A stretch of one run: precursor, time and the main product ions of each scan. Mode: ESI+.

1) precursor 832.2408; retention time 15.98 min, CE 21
Peak;mass/charge;Abundance
1;87.0843;5
2;170.1542;8
3;221.0852;10
4;239.0947;7
5;281.0527;7
6;299.0619;24
7;344.9770;5
8;354.9997;5
9;355.0709;54
10;359.0275;7
11;415.0357;6
12;461.7541;6
13;564.0759;6
14;674.5558;6
15;730.5082;5
16;829.6519;6
17;832.2391;100

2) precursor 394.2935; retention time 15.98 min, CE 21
Peak;mass/charge;Abundance
1;66.9659;41
2;95.0572;43
3;150.0267;66
4;151.0274;43
5;180.7960;43
6;182.8889;43
7;209.1168;100

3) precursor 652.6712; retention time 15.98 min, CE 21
Peak;mass/charge;Abundance
1;88.1122;100
2;89.1153;22
3;259.8708;21
4;492.5876;22

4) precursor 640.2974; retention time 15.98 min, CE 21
Peak;mass/charge;Abundance
1;102.1277;100
2;103.1310;19
3;137.0733;19
4;217.7876;21
5;334.0569;18
6;497.8141;22
7;558.8808;21

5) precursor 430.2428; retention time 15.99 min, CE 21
Peak;mass/charge;Abundance
1;60.0808;17
2;64.9774;12
3;158.9640;100
4;171.9454;5
5;176.8464;5
6;228.0057;5
7;317.8027;5
8;360.0288;7
9;430.2425;52

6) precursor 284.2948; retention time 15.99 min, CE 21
Peak;mass/charge;Abundance
1;284.0562;1
2;284.2946;100

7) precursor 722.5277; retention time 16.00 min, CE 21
Peak;mass/charge;Abundance
1;185.1302;2
2;213.8278;3
3;454.5302;2
4;495.2658;7
5;551.3273;16
6;607.3914;25
7;663.4537;30
8;722.5266;100

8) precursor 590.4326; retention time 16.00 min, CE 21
Peak;mass/charge;Abundance
1;80.0335;16
2;102.1277;100
3;119.0913;18
4;202.0897;25
5;286.0338;18
6;539.4328;14
7;590.4318;43

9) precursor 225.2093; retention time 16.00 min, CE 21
Peak;mass/charge;Abundance
1;100.1120;84
2;102.1277;100
3;108.1084;8
4;197.0110;7

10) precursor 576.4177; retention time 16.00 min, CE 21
Peak;mass/charge;Abundance
1;79.0309;17
2;88.1121;100
3;102.1277;67
4;576.4161;67

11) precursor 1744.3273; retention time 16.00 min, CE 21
Peak;mass/charge;Abundance
1;151.2970;53
2;177.0086;44
3;202.0665;100
4;310.7357;50
5;1011.2701;49
6;1418.5730;52
7;1439.5474;64

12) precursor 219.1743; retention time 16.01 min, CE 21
Peak;mass/charge;Abundance
1;80.0229;2
2;93.0151;2
3;116.0396;2
4;219.1742;100

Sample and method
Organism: Homo sapiens; human cytomegalovirus
Instrument: Thermo Orbitrap Exploris 240
Strain: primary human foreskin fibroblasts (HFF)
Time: 72 hours post infection
Method: positive mode, reversed phase C18
Material: cultured primary fibroblast cells
Treatment: HCMV infection with vehicle (water)
Run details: dna synthesis inhibtor: H20 Time
Project: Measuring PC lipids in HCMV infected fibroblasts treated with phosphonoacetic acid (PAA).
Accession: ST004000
